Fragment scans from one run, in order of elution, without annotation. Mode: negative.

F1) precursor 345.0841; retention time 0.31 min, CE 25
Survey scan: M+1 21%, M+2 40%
mz[108.0343] = 177, mz[110.0178] = 286, mz[115.0478] = 224, mz[119.0141] = 999, mz[125.0053] = 140, mz[130.9901] = 392, mz[132.9894] = 196, mz[173.1330] = 142, mz[189.0129] = 141, mz[248.9661] = 817, mz[274.8774] = 242, mz[285.9603] = 142, mz[300.1274] = 207, mz[328.9715] = 168

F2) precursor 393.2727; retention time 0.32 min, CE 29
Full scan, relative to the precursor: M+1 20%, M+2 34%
mz[101.0201] = 342, mz[120.0121] = 270, mz[122.9740] = 316, mz[126.9029] = 320, mz[178.9921] = 488, mz[183.0069] = 387, mz[264.9865] = 220, mz[323.1630] = 239, mz[327.9995] = 225, mz[328.9146] = 278, mz[339.1974] = 999, mz[354.9805] = 250, mz[360.0699] = 219, mz[376.9800] = 331

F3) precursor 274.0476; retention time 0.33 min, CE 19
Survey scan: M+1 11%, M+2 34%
mz[129.0140] = 430, mz[143.0090] = 290, mz[162.9980] = 323, mz[174.0537] = 269, mz[177.0400] = 332, mz[179.0097] = 240, mz[194.9858] = 421, mz[202.0452] = 550, mz[203.0535] = 999, mz[207.9939] = 271, mz[237.0060] = 253, mz[250.0251] = 290, mz[260.0547] = 275, mz[268.3173] = 362

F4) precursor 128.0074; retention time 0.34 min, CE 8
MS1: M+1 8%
mz[109.5463] = 485, mz[128.0102] = 999

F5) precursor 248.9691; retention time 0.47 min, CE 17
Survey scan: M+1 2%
mz[133.0460] = 5, mz[154.9447] = 18, mz[228.9859] = 6, mz[230.9983] = 23, mz[248.9696] = 999

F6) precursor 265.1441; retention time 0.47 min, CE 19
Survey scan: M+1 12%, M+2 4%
mz[106.0478] = 12, mz[108.0175] = 28, mz[110.9909] = 22, mz[119.0062] = 25, mz[119.0290] = 27, mz[138.0109] = 42, mz[165.0112] = 9, mz[173.0139] = 38, mz[178.1212] = 41, mz[216.9873] = 10, mz[246.9876] = 29, mz[248.9954] = 58, mz[265.1453] = 999

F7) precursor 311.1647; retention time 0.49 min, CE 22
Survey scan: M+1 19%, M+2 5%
mz[119.0481] = 52, mz[148.0283] = 22, mz[177.0545] = 15, mz[183.0087] = 491, mz[184.0141] = 100, mz[185.0087] = 25, mz[228.9648] = 17, mz[252.9779] = 16, mz[253.9868] = 20, mz[274.8819] = 27, mz[292.8905] = 22, mz[293.9872] = 25, mz[294.0958] = 27, mz[311.1656] = 999

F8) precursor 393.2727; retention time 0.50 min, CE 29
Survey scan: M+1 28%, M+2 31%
mz[108.8952] = 138, mz[144.0373] = 123, mz[171.9895] = 181, mz[178.9866] = 116, mz[218.0508] = 175, mz[239.1009] = 162, mz[251.0034] = 149, mz[273.0496] = 123, mz[285.9245] = 140, mz[302.9818] = 344, mz[311.1638] = 270, mz[337.2009] = 228, mz[339.1959] = 999, mz[340.1612] = 152

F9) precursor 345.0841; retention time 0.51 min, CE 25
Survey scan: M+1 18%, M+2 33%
mz[115.0477] = 197, mz[119.0145] = 999, mz[140.9923] = 156, mz[150.0474] = 222, mz[171.9805] = 193, mz[238.9773] = 199, mz[245.0931] = 297, mz[248.9684] = 778, mz[261.9922] = 161, mz[291.0983] = 267, mz[305.0031] = 239, mz[309.1519] = 167, mz[316.9763] = 201, mz[345.0853] = 195

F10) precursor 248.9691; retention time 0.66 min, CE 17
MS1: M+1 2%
mz[109.7615] = 12, mz[248.9686] = 999

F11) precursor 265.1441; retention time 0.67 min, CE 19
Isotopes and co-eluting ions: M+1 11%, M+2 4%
mz[105.0537] = 9, mz[109.0157] = 33, mz[114.9994] = 41, mz[119.0248] = 38, mz[127.0148] = 22, mz[207.0822] = 33, mz[215.9950] = 56, mz[222.0652] = 34, mz[247.8651] = 54, mz[247.8864] = 20, mz[265.1461] = 999

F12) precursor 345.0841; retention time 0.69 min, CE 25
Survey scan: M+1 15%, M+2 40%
mz[102.0181] = 181, mz[119.0149] = 634, mz[120.0189] = 272, mz[211.0221] = 238, mz[225.0308] = 220, mz[242.0662] = 192, mz[245.0895] = 290, mz[246.0805] = 155, mz[248.9694] = 999, mz[261.9845] = 268, mz[284.9774] = 149, mz[291.0966] = 162, mz[318.9627] = 167, mz[326.9854] = 245

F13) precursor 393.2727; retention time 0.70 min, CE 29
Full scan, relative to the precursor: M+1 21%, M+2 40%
mz[155.0249] = 175, mz[165.0916] = 428, mz[183.0103] = 348, mz[206.9803] = 285, mz[263.0053] = 244, mz[267.0127] = 172, mz[268.9793] = 231, mz[270.9932] = 207, mz[308.9930] = 424, mz[321.1520] = 226, mz[334.0050] = 190, mz[337.2007] = 284, mz[339.1971] = 999, mz[358.1695] = 265

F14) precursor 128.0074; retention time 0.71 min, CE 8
mz[128.0054] = 999

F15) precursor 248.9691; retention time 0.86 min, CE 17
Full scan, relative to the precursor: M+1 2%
mz[230.9872] = 10, mz[248.9689] = 999

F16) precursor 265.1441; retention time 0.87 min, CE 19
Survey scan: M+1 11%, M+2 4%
mz[108.9847] = 20, mz[114.8721] = 13, mz[121.0010] = 49, mz[164.0466] = 20, mz[178.0190] = 17, mz[180.0035] = 16, mz[191.0288] = 31, mz[196.0667] = 27, mz[204.9709] = 37, mz[222.0517] = 15, mz[224.0963] = 61, mz[226.0043] = 23, mz[232.8979] = 9, mz[265.1433] = 999

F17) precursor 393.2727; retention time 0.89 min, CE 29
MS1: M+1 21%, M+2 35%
mz[108.9900] = 432, mz[116.9250] = 280, mz[128.0060] = 241, mz[143.0497] = 246, mz[216.9920] = 239, mz[217.0070] = 281, mz[231.0083] = 234, mz[251.9751] = 243, mz[266.9843] = 237, mz[271.9800] = 360, mz[339.0711] = 240, mz[339.1933] = 999, mz[353.9751] = 227, mz[354.9738] = 226

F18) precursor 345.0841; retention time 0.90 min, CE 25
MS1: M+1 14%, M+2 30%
mz[115.0443] = 265, mz[119.0145] = 999, mz[120.0161] = 161, mz[120.9894] = 187, mz[146.0027] = 190, mz[159.0526] = 147, mz[163.0181] = 163, mz[182.9860] = 149, mz[183.1315] = 142, mz[237.0274] = 149, mz[240.9784] = 143, mz[245.0929] = 150, mz[248.9675] = 577, mz[320.1019] = 179

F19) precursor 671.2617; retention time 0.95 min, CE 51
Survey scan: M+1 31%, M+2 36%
mz[119.0143] = 999, mz[187.0941] = 867, mz[308.9928] = 565, mz[315.9726] = 587, mz[328.0030] = 512, mz[363.9788] = 537, mz[391.9931] = 685, mz[406.8925] = 591, mz[414.0668] = 772, mz[442.9877] = 519, mz[456.9844] = 833, mz[463.9653] = 831, mz[473.2716] = 818, mz[566.0137] = 577

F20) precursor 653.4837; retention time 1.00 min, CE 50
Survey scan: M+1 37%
mz[189.0895] = 827, mz[204.9879] = 863, mz[205.0015] = 999, mz[325.9884] = 692, mz[336.9834] = 716, mz[354.0037] = 861, mz[404.9628] = 642, mz[414.9768] = 770, mz[416.9905] = 873, mz[432.9900] = 785, mz[440.9673] = 704, mz[459.0039] = 741, mz[499.9438] = 703, mz[534.9409] = 635

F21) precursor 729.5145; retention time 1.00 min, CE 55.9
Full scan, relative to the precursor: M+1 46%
mz[154.9838] = 634, mz[194.9858] = 488, mz[226.0191] = 576, mz[254.9980] = 776, mz[259.2018] = 622, mz[261.0006] = 570, mz[289.9968] = 999, mz[298.9702] = 597, mz[371.9605] = 595, mz[381.7207] = 532, mz[441.9785] = 645, mz[470.9793] = 692, mz[543.9661] = 556, mz[709.9674] = 635

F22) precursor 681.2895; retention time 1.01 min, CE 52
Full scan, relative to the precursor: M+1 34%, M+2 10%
mz[184.9803] = 370, mz[244.0091] = 284, mz[256.9867] = 285, mz[267.1891] = 279, mz[285.1201] = 999, mz[355.1640] = 407, mz[380.9882] = 597, mz[409.9670] = 424, mz[414.9676] = 288, mz[418.1176] = 425, mz[447.1290] = 944, mz[454.9767] = 345, mz[553.9533] = 274, mz[653.2928] = 711

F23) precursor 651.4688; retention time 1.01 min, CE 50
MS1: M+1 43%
mz[148.9917] = 813, mz[168.0721] = 607, mz[200.8492] = 697, mz[200.9933] = 611, mz[244.1618] = 814, mz[272.0244] = 999, mz[285.1216] = 846, mz[369.9829] = 773, mz[416.9887] = 851, mz[426.9741] = 963, mz[447.1279] = 904, mz[476.9678] = 647, mz[567.0005] = 600, mz[615.3917] = 600

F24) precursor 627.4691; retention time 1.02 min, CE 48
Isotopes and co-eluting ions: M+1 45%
mz[111.0750] = 662, mz[149.0607] = 605, mz[165.0872] = 999, mz[167.1022] = 486, mz[168.1116] = 469, mz[193.0022] = 481, mz[219.0018] = 488, mz[280.0147] = 559, mz[285.9869] = 465, mz[323.9659] = 542, mz[369.0463] = 589, mz[374.2344] = 629, mz[405.0117] = 461, mz[554.4188] = 469

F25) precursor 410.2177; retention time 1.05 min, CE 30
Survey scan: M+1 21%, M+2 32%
mz[101.0584] = 252, mz[374.2434] = 999

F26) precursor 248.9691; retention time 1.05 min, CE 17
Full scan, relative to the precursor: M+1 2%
mz[110.9725] = 29, mz[201.0518] = 7, mz[205.1554] = 29, mz[210.9966] = 9, mz[231.0435] = 6, mz[248.9690] = 999

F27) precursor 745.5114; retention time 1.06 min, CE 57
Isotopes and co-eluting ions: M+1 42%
mz[115.0715] = 308, mz[151.0856] = 323, mz[263.2343] = 999, mz[279.2281] = 476, mz[280.2245] = 336, mz[281.2455] = 279, mz[292.9978] = 362, mz[345.1111] = 296, mz[424.9645] = 384, mz[452.9739] = 464, mz[593.4525] = 319, mz[594.4599] = 323, mz[661.5149] = 423, mz[662.5228] = 858

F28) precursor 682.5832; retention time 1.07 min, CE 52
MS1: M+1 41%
mz[115.0625] = 902, mz[116.0469] = 476, mz[184.9762] = 803, mz[243.1237] = 499, mz[304.9718] = 580, mz[309.1640] = 455, mz[310.1637] = 604, mz[311.1639] = 999, mz[382.0130] = 491, mz[385.0220] = 791, mz[386.1757] = 767, mz[434.0048] = 558, mz[438.9877] = 795, mz[467.9915] = 634

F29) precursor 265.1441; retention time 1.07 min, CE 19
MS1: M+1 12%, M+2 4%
mz[107.0439] = 39, mz[117.0053] = 65, mz[125.9891] = 90, mz[133.0375] = 71, mz[156.9876] = 32, mz[159.0018] = 47, mz[182.9815] = 29, mz[193.1570] = 26, mz[216.9862] = 44, mz[217.9878] = 38, mz[224.9898] = 69, mz[229.9989] = 27, mz[249.0733] = 45, mz[265.1426] = 999

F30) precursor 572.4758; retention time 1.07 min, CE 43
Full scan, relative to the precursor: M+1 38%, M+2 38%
mz[192.9883] = 624, mz[242.9825] = 737, mz[247.9907] = 999, mz[260.9763] = 931, mz[265.1271] = 608, mz[308.9928] = 689, mz[343.9865] = 948, mz[352.0541] = 608, mz[360.1166] = 998, mz[416.3040] = 652, mz[422.9702] = 682, mz[432.9708] = 635, mz[433.9730] = 880, mz[437.9900] = 700

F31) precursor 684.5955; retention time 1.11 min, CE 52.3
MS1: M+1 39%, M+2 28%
mz[110.8959] = 853, mz[112.0826] = 648, mz[196.9994] = 797, mz[211.1182] = 999, mz[211.9884] = 622, mz[212.0441] = 575, mz[221.9917] = 591, mz[242.9893] = 708, mz[249.1821] = 680, mz[309.1643] = 539, mz[366.9716] = 473, mz[473.0001] = 686, mz[509.9770] = 485, mz[650.4197] = 524

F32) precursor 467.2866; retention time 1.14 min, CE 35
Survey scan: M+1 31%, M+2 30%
mz[100.0146] = 570, mz[115.0027] = 999, mz[170.0407] = 661, mz[196.9844] = 585, mz[240.9843] = 630, mz[291.9947] = 803, mz[350.9854] = 571, mz[390.9390] = 641, mz[408.9805] = 629, mz[413.2872] = 666, mz[418.9638] = 845, mz[420.9675] = 582, mz[430.9491] = 617, mz[435.3697] = 623

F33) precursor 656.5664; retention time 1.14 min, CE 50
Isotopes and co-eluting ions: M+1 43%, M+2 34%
mz[108.8951] = 899, mz[113.0431] = 523, mz[197.1122] = 735, mz[199.1502] = 572, mz[235.1519] = 657, mz[263.1243] = 540, mz[279.1879] = 560, mz[325.1745] = 636, mz[331.9959] = 666, mz[365.3353] = 680, mz[374.2403] = 999, mz[378.9568] = 557, mz[399.9923] = 548, mz[606.2187] = 724

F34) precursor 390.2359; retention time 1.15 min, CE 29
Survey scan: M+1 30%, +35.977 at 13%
mz[159.0655] = 159, mz[175.0354] = 187, mz[188.9940] = 152, mz[191.0244] = 256, mz[204.9809] = 163, mz[233.0937] = 192, mz[249.1053] = 168, mz[279.0620] = 142, mz[300.1333] = 156, mz[302.9813] = 146, mz[342.9852] = 149, mz[372.2271] = 186, mz[372.9947] = 151, mz[390.2325] = 999

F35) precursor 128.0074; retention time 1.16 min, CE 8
mz[128.0059] = 999

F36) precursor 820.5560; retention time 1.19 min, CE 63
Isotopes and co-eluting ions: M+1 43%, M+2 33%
mz[168.0398] = 66, mz[224.0658] = 64, mz[255.2291] = 78, mz[279.2296] = 999, mz[280.2330] = 183, mz[281.2439] = 181, mz[282.2494] = 70, mz[283.2607] = 388, mz[284.2623] = 86, mz[305.2442] = 55, mz[306.2479] = 51

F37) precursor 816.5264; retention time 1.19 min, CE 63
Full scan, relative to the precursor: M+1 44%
mz[168.0411] = 209, mz[224.0656] = 101, mz[255.2289] = 559, mz[256.2310] = 57, mz[269.2443] = 33, mz[279.2296] = 999, mz[280.2304] = 140, mz[281.2453] = 243, mz[282.2461] = 40, mz[283.2598] = 105, mz[303.2286] = 146, mz[304.2356] = 40, mz[305.2445] = 350, mz[306.2496] = 48

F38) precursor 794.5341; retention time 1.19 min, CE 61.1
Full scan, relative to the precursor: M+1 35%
mz[168.0393] = 89, mz[224.0656] = 69, mz[255.2292] = 919, mz[256.2330] = 278, mz[279.2295] = 999, mz[280.2322] = 411, mz[281.2448] = 958, mz[282.2477] = 175, mz[283.2580] = 78

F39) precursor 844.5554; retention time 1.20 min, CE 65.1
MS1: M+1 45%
mz[168.0390] = 159, mz[224.0654] = 149, mz[255.2298] = 145, mz[259.2393] = 59, mz[279.2301] = 382, mz[281.2450] = 111, mz[283.2598] = 999, mz[284.2638] = 245, mz[303.2278] = 428, mz[304.2313] = 115, mz[305.2448] = 788, mz[306.2451] = 175, mz[309.2752] = 59, mz[331.2559] = 76

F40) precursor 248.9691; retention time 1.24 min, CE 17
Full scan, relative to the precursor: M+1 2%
mz[154.9794] = 20, mz[165.9793] = 23, mz[171.0763] = 17, mz[174.0460] = 22, mz[182.9756] = 15, mz[202.0404] = 8, mz[205.1503] = 9, mz[229.0002] = 28, mz[248.9681] = 999

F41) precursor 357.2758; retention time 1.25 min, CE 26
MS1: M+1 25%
mz[144.0436] = 485, mz[152.0330] = 458, mz[159.0798] = 388, mz[162.0148] = 360, mz[179.1399] = 598, mz[217.1917] = 508, mz[234.1520] = 453, mz[234.9948] = 999, mz[268.9442] = 471, mz[278.9959] = 436, mz[279.2253] = 579, mz[285.0244] = 457, mz[303.2312] = 656, mz[357.2740] = 540

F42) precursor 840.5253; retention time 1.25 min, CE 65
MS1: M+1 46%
mz[168.0405] = 444, mz[224.0645] = 181, mz[255.2284] = 999, mz[256.2302] = 127, mz[259.2366] = 86, mz[269.2432] = 70, mz[279.2290] = 497, mz[280.2325] = 76, mz[281.2455] = 223, mz[282.2468] = 76, mz[283.2589] = 274, mz[303.2281] = 311, mz[305.2430] = 336, mz[329.2426] = 95

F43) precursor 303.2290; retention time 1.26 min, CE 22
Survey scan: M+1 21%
mz[113.9930] = 482, mz[135.0661] = 686, mz[140.9925] = 538, mz[171.0032] = 498, mz[179.0098] = 380, mz[185.8002] = 457, mz[205.1916] = 638, mz[216.9865] = 596, mz[231.2095] = 651, mz[233.2322] = 888, mz[237.0005] = 435, mz[240.9839] = 549, mz[242.9992] = 487, mz[303.2263] = 999

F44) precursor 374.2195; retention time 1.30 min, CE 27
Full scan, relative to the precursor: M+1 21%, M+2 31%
mz[100.0703] = 436, mz[183.0622] = 422, mz[185.0158] = 999, mz[196.9746] = 449, mz[216.0563] = 435, mz[245.0984] = 469, mz[262.0631] = 508, mz[290.1558] = 364, mz[290.9828] = 365, mz[297.9577] = 367, mz[314.1062] = 652, mz[315.9973] = 507, mz[316.1585] = 732, mz[333.0003] = 511

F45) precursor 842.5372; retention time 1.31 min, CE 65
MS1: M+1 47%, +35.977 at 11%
mz[168.0405] = 999, mz[224.0656] = 134, mz[255.2279] = 219, mz[259.2390] = 46, mz[279.2290] = 138, mz[280.2333] = 43, mz[281.2432] = 220, mz[282.2491] = 38, mz[283.2608] = 614, mz[284.2639] = 56, mz[303.2293] = 397, mz[305.2456] = 337, mz[329.2460] = 52, mz[331.2573] = 60

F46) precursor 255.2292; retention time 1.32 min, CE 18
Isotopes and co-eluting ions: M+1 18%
mz[110.9870] = 42, mz[142.9863] = 50, mz[161.0014] = 42, mz[167.0662] = 55, mz[175.0395] = 117, mz[179.1030] = 56, mz[190.9809] = 56, mz[192.0068] = 80, mz[196.0135] = 86, mz[206.9949] = 56, mz[209.1851] = 49, mz[237.0273] = 50, mz[237.1132] = 49, mz[255.2292] = 999

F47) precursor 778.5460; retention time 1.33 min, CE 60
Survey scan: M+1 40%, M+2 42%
mz[112.9838] = 41, mz[168.0396] = 177, mz[224.0649] = 70, mz[241.2122] = 141, mz[244.9997] = 36, mz[255.2282] = 547, mz[256.2325] = 143, mz[262.9714] = 38, mz[279.2298] = 999, mz[280.2317] = 299, mz[281.2447] = 778, mz[282.2491] = 107, mz[303.2310] = 49, mz[405.2491] = 41

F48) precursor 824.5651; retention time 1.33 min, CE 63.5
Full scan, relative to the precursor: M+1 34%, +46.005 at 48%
mz[168.0409] = 402, mz[177.0903] = 50, mz[224.0650] = 155, mz[255.2296] = 609, mz[279.2290] = 999, mz[280.2319] = 323, mz[281.2442] = 703, mz[282.2469] = 274, mz[283.2605] = 401, mz[284.2653] = 182, mz[285.2677] = 60, mz[303.2291] = 414, mz[305.2444] = 248, mz[309.2726] = 80

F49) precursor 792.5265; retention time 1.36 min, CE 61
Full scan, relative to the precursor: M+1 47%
mz[168.0395] = 109, mz[224.0658] = 40, mz[255.2292] = 479, mz[256.2312] = 52, mz[279.2300] = 999, mz[280.2327] = 179, mz[281.2460] = 238, mz[282.2462] = 59

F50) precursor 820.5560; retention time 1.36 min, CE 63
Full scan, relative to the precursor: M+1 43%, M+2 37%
mz[168.0393] = 207, mz[224.0630] = 40, mz[255.2298] = 70, mz[279.2296] = 999, mz[280.2327] = 172, mz[281.2437] = 202, mz[283.2618] = 407, mz[284.2637] = 65, mz[305.2415] = 45, mz[307.2633] = 35

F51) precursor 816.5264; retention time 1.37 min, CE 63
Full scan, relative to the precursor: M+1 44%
mz[152.9926] = 39, mz[168.0408] = 337, mz[224.0654] = 119, mz[255.2296] = 496, mz[256.2333] = 73, mz[279.2297] = 999, mz[280.2318] = 144, mz[281.2447] = 242, mz[283.2593] = 125, mz[303.2288] = 143, mz[305.2458] = 440, mz[306.2495] = 50

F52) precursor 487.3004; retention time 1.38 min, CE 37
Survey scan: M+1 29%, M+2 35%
mz[112.9819] = 85, mz[123.9994] = 70, mz[130.0822] = 83, mz[161.9926] = 80, mz[245.0662] = 88, mz[263.0739] = 72, mz[264.9854] = 87, mz[273.9884] = 62, mz[283.1049] = 999, mz[284.1105] = 162, mz[297.9890] = 101, mz[340.9772] = 65, mz[459.2410] = 100, mz[470.9868] = 72

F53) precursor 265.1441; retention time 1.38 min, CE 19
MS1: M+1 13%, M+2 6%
mz[111.8850] = 36, mz[113.0952] = 100, mz[127.0382] = 38, mz[129.0516] = 66, mz[139.0026] = 45, mz[142.9927] = 42, mz[147.0175] = 58, mz[149.0595] = 42, mz[152.9971] = 50, mz[178.0469] = 74, mz[190.9953] = 33, mz[207.0148] = 60, mz[216.9835] = 65, mz[265.1451] = 999

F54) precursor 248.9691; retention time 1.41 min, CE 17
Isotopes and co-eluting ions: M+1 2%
mz[116.9933] = 18, mz[119.0176] = 14, mz[205.1404] = 19, mz[230.9819] = 5, mz[248.9693] = 999

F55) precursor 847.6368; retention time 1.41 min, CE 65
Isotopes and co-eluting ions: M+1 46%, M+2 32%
mz[168.0404] = 999, mz[169.0424] = 40, mz[279.2301] = 37, mz[283.2579] = 88, mz[305.2444] = 92, mz[306.2486] = 49, mz[307.2603] = 46

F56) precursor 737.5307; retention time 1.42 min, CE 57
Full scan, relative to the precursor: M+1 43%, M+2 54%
mz[168.0406] = 999, mz[169.0434] = 44

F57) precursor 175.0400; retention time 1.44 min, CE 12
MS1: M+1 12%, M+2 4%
mz[101.0024] = 34, mz[109.0113] = 39, mz[112.9770] = 161, mz[115.9826] = 43, mz[116.0115] = 60, mz[116.9941] = 42, mz[119.0140] = 99, mz[132.9934] = 96, mz[133.0324] = 55, mz[133.9910] = 42, mz[143.0125] = 75, mz[146.0270] = 39, mz[173.0231] = 23, mz[175.0402] = 999

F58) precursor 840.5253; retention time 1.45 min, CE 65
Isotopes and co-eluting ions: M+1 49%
mz[168.0408] = 999, mz[169.0442] = 38, mz[193.1204] = 38, mz[224.0668] = 172, mz[255.2067] = 77, mz[255.2292] = 585, mz[256.2328] = 104, mz[259.2364] = 48, mz[279.2302] = 233, mz[281.2456] = 230, mz[283.2596] = 137, mz[303.2311] = 320, mz[305.2459] = 145, mz[329.2457] = 93

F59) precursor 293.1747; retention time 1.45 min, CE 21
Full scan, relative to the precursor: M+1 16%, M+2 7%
mz[120.9837] = 38, mz[136.0868] = 65, mz[154.9884] = 52, mz[192.1132] = 112, mz[193.1574] = 150, mz[194.1623] = 41, mz[221.1508] = 86, mz[247.0976] = 38, mz[249.1818] = 137, mz[256.0000] = 49, mz[266.9843] = 46, mz[269.2368] = 39, mz[274.9915] = 45, mz[293.1768] = 999

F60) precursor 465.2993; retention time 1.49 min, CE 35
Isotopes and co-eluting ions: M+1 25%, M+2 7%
mz[109.0360] = 44, mz[115.1035] = 30, mz[116.9940] = 24, mz[146.0101] = 54, mz[163.0090] = 27, mz[251.2266] = 40, mz[287.0113] = 39, mz[316.9762] = 36, mz[325.1558] = 38, mz[326.9410] = 24, mz[378.9702] = 24, mz[386.9827] = 27, mz[422.4042] = 25, mz[465.3006] = 999

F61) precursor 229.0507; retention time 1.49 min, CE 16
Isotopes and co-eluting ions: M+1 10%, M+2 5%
mz[149.0943] = 999, mz[150.0981] = 188, mz[151.0367] = 138, mz[229.0507] = 148

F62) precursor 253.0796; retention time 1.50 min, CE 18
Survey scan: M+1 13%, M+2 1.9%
mz[105.0209] = 58, mz[108.0798] = 50, mz[165.0906] = 81, mz[175.0425] = 50, mz[176.0691] = 129, mz[178.0493] = 63, mz[194.0794] = 60, mz[206.0367] = 55, mz[219.0483] = 61, mz[220.0458] = 62, mz[221.0482] = 101, mz[223.0806] = 52, mz[236.0746] = 51, mz[253.0788] = 999

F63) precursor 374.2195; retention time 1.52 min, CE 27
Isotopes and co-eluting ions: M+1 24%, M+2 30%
mz[101.0584] = 968, mz[141.0135] = 946, mz[169.1157] = 934, mz[186.0141] = 571, mz[207.0151] = 598, mz[268.0000] = 626, mz[294.2751] = 750, mz[300.2217] = 715, mz[305.0748] = 616, mz[317.0090] = 588, mz[321.2305] = 999, mz[332.2192] = 590, mz[346.9960] = 682, mz[358.2094] = 697

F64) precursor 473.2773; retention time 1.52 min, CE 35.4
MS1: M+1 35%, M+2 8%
mz[205.1559] = 127, mz[206.1590] = 58, mz[217.9210] = 28, mz[254.0171] = 31, mz[265.1214] = 24, mz[267.1053] = 28, mz[291.2243] = 21, mz[346.9834] = 32, mz[380.9725] = 26, mz[397.2662] = 29, mz[429.2979] = 22, mz[444.2345] = 31, mz[457.2449] = 100, mz[473.2780] = 999

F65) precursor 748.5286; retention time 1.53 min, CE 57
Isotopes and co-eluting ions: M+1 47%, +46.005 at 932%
mz[140.0096] = 173, mz[152.9960] = 37, mz[168.0404] = 999, mz[169.0428] = 103, mz[196.0343] = 90, mz[239.2357] = 40, mz[259.2375] = 88, mz[265.2485] = 44, mz[267.2653] = 79, mz[303.2298] = 285, mz[304.2319] = 67, mz[305.2445] = 35, mz[329.2441] = 71, mz[331.2622] = 55

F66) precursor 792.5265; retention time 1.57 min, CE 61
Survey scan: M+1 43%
mz[168.0410] = 329, mz[224.0659] = 61, mz[255.2310] = 548, mz[256.2318] = 76, mz[279.2302] = 999, mz[280.2329] = 189, mz[281.2455] = 254, mz[282.2492] = 44

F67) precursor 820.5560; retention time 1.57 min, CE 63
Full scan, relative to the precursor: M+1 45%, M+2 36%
mz[168.0411] = 516, mz[169.0429] = 44, mz[224.0674] = 36, mz[255.2294] = 84, mz[279.2303] = 999, mz[280.2336] = 184, mz[281.2454] = 159, mz[283.2609] = 375, mz[284.2637] = 63, mz[305.2442] = 57, mz[307.2523] = 31

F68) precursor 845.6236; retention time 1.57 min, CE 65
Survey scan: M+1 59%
mz[168.0409] = 999, mz[169.0437] = 32, mz[279.2302] = 33, mz[283.2607] = 72, mz[305.2453] = 92

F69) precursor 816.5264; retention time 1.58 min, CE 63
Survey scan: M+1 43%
mz[152.9932] = 37, mz[168.0408] = 649, mz[224.0666] = 104, mz[255.2299] = 687, mz[256.2325] = 87, mz[259.2417] = 50, mz[279.2300] = 999, mz[280.2335] = 106, mz[281.2447] = 195, mz[283.2617] = 131, mz[303.2284] = 185, mz[304.2317] = 43, mz[305.2444] = 443, mz[306.2500] = 69

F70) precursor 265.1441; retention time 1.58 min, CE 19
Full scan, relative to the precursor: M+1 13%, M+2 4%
mz[101.0200] = 33, mz[113.0952] = 43, mz[158.9255] = 83, mz[162.0506] = 49, mz[176.9983] = 27, mz[178.0191] = 42, mz[187.1092] = 58, mz[202.0289] = 66, mz[216.9805] = 33, mz[220.8969] = 24, mz[222.8987] = 63, mz[225.0146] = 40, mz[246.9828] = 19, mz[265.1443] = 999

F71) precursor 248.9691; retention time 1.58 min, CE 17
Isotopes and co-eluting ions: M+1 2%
mz[136.0057] = 10, mz[178.0860] = 41, mz[178.1026] = 6, mz[182.9823] = 44, mz[221.0485] = 17, mz[235.0638] = 25, mz[248.9690] = 999

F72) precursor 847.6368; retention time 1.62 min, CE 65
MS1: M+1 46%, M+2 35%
mz[168.0408] = 999, mz[169.0436] = 82, mz[283.2612] = 57, mz[305.2458] = 55

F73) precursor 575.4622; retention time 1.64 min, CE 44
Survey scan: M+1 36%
mz[145.0245] = 220, mz[171.0995] = 223, mz[269.0416] = 290, mz[277.2126] = 369, mz[279.2288] = 691, mz[295.2227] = 292, mz[296.2253] = 276, mz[297.2390] = 999, mz[515.4811] = 522, mz[516.4833] = 274, mz[533.4872] = 324, mz[558.4540] = 292, mz[559.4669] = 953, mz[575.4584] = 290

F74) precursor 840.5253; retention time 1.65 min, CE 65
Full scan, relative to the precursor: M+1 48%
mz[168.0401] = 999, mz[224.0659] = 204, mz[255.2293] = 531, mz[256.2335] = 131, mz[279.2303] = 255, mz[280.2304] = 69, mz[281.2462] = 160, mz[283.2394] = 69, mz[283.2584] = 190, mz[303.2277] = 294, mz[305.2460] = 176, mz[327.2289] = 73, mz[329.2444] = 123, mz[331.2579] = 76

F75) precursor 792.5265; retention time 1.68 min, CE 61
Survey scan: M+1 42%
mz[168.0410] = 246, mz[224.0675] = 42, mz[255.2294] = 574, mz[256.2325] = 103, mz[279.2303] = 999, mz[280.2332] = 183, mz[281.2450] = 316, mz[282.2470] = 39

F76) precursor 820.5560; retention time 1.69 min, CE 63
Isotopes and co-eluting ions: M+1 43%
mz[168.0403] = 503, mz[169.0445] = 44, mz[224.0668] = 38, mz[255.2295] = 49, mz[279.2305] = 999, mz[280.2336] = 133, mz[281.2445] = 194, mz[283.2618] = 333, mz[284.2627] = 40, mz[305.2453] = 42, mz[307.2615] = 32

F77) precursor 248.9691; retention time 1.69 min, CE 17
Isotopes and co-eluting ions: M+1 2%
mz[119.0860] = 14, mz[185.9949] = 18, mz[193.0651] = 9, mz[203.0065] = 10, mz[233.0504] = 20, mz[248.9683] = 999

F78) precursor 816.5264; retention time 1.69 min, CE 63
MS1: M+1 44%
mz[152.9929] = 32, mz[168.0405] = 680, mz[224.0668] = 94, mz[255.2297] = 503, mz[256.2325] = 43, mz[279.2296] = 999, mz[280.2328] = 117, mz[281.2458] = 225, mz[283.2609] = 179, mz[303.2295] = 109, mz[304.2324] = 37, mz[305.2455] = 433, mz[306.2479] = 141, mz[769.6152] = 32

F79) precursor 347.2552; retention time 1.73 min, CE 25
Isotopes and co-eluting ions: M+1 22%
mz[119.0138] = 248, mz[121.1035] = 346, mz[192.0172] = 532, mz[194.0876] = 435, mz[205.1164] = 195, mz[245.0603] = 329, mz[252.0990] = 216, mz[264.9909] = 353, mz[269.1516] = 999, mz[270.1267] = 290, mz[277.9858] = 202, mz[286.2574] = 189, mz[303.2594] = 423, mz[328.9776] = 308

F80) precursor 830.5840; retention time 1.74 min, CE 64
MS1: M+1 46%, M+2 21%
mz[128.0080] = 45, mz[168.0169] = 54, mz[168.0405] = 999, mz[169.0449] = 53, mz[224.0660] = 48, mz[279.2289] = 709, mz[280.2321] = 210, mz[281.2440] = 148, mz[283.2348] = 47, mz[283.2608] = 290, mz[284.2629] = 48, mz[305.2443] = 79, mz[306.2466] = 44, mz[307.2625] = 53

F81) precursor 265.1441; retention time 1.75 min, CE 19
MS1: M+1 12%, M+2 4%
mz[130.9931] = 57, mz[158.9237] = 49, mz[169.0071] = 62, mz[182.9869] = 50, mz[207.0875] = 90, mz[209.0388] = 74, mz[220.0523] = 52, mz[222.1826] = 49, mz[222.8974] = 52, mz[223.1237] = 70, mz[223.2007] = 67, mz[228.9966] = 50, mz[247.1138] = 51, mz[265.1441] = 999

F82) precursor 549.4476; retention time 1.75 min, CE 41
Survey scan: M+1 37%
mz[113.0947] = 362, mz[125.0952] = 404, mz[171.0998] = 357, mz[225.2212] = 585, mz[271.2235] = 609, mz[297.2375] = 481, mz[304.0098] = 411, mz[419.3529] = 419, mz[433.3648] = 664, mz[513.4212] = 668, mz[514.4307] = 569, mz[515.4403] = 570, mz[531.4412] = 577, mz[533.4540] = 999

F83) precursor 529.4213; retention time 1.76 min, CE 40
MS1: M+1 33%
mz[132.9861] = 422, mz[146.9846] = 479, mz[184.9791] = 412, mz[200.9454] = 484, mz[230.7757] = 375, mz[255.2266] = 395, mz[408.9947] = 336, mz[467.4171] = 479, mz[469.4317] = 657, mz[511.4150] = 389, mz[512.4147] = 337, mz[513.4232] = 999, mz[515.4474] = 361, mz[529.4224] = 547

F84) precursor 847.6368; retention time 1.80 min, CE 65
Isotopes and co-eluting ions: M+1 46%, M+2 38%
mz[168.0408] = 999, mz[169.0430] = 68, mz[283.2618] = 45, mz[305.2442] = 30, mz[306.2491] = 33

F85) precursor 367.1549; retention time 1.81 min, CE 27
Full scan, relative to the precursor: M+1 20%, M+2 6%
mz[111.0165] = 38, mz[125.0016] = 27, mz[125.0952] = 26, mz[150.0260] = 24, mz[221.1143] = 18, mz[248.9952] = 19, mz[272.0030] = 15, mz[286.9854] = 34, mz[311.1641] = 41, mz[312.0211] = 25, mz[323.3308] = 11, mz[330.9783] = 48, mz[335.1386] = 15, mz[367.1546] = 999

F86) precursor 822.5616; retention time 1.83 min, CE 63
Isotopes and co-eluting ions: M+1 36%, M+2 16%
mz[168.0402] = 999, mz[169.0441] = 122, mz[224.0657] = 118, mz[255.2284] = 85, mz[279.2293] = 821, mz[280.1984] = 33, mz[280.2335] = 167, mz[281.2455] = 434, mz[282.2487] = 122, mz[283.2605] = 559, mz[284.2632] = 168, mz[285.2660] = 52, mz[307.2594] = 34, mz[772.6400] = 38

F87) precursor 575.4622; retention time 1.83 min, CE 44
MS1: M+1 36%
mz[145.0280] = 624, mz[155.1059] = 265, mz[171.1006] = 310, mz[195.1375] = 292, mz[269.0367] = 271, mz[277.2133] = 306, mz[278.2145] = 283, mz[279.2298] = 999, mz[281.2415] = 287, mz[297.2398] = 981, mz[557.4434] = 514, mz[558.4522] = 383, mz[559.4673] = 389, mz[575.4657] = 525

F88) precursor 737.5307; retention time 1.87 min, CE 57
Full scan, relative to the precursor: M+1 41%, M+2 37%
mz[168.0405] = 999, mz[169.0428] = 34, mz[687.5348] = 34

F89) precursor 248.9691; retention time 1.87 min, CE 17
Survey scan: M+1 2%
mz[110.0060] = 10, mz[159.0457] = 6, mz[161.9970] = 10, mz[166.0595] = 14, mz[205.1154] = 10, mz[231.9986] = 8, mz[248.9698] = 999

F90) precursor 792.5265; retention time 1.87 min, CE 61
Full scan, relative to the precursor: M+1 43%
mz[168.0405] = 214, mz[255.2301] = 461, mz[256.2334] = 94, mz[279.2296] = 999, mz[280.2333] = 169, mz[281.2442] = 251, mz[282.2494] = 48

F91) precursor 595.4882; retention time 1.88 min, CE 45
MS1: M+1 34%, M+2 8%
mz[157.0839] = 147, mz[169.1208] = 175, mz[279.2300] = 999, mz[281.2462] = 151, mz[297.2414] = 610, mz[313.2375] = 384, mz[315.2496] = 844, mz[316.2538] = 177, mz[515.4738] = 242, mz[559.4646] = 352, mz[560.4705] = 268, mz[577.4730] = 214, mz[578.4812] = 197, mz[595.4910] = 346

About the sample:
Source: Homo sapiens
Instrument: Agilent 6550 QTOF
Preparation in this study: Chloroform-methanol (2:1) extraction split into aqueous and organic fractions, reconstituted in methanol-water with reserpine internal standard; HILIC and RPLC on Agilent 6550 Q-TOF, positive and negative ionization.
Run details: clinical group: unexplained infertility; method: HILIC negative mode; material: follicular fluid; sample source: Follicular fluid; fertility status: UI
Title: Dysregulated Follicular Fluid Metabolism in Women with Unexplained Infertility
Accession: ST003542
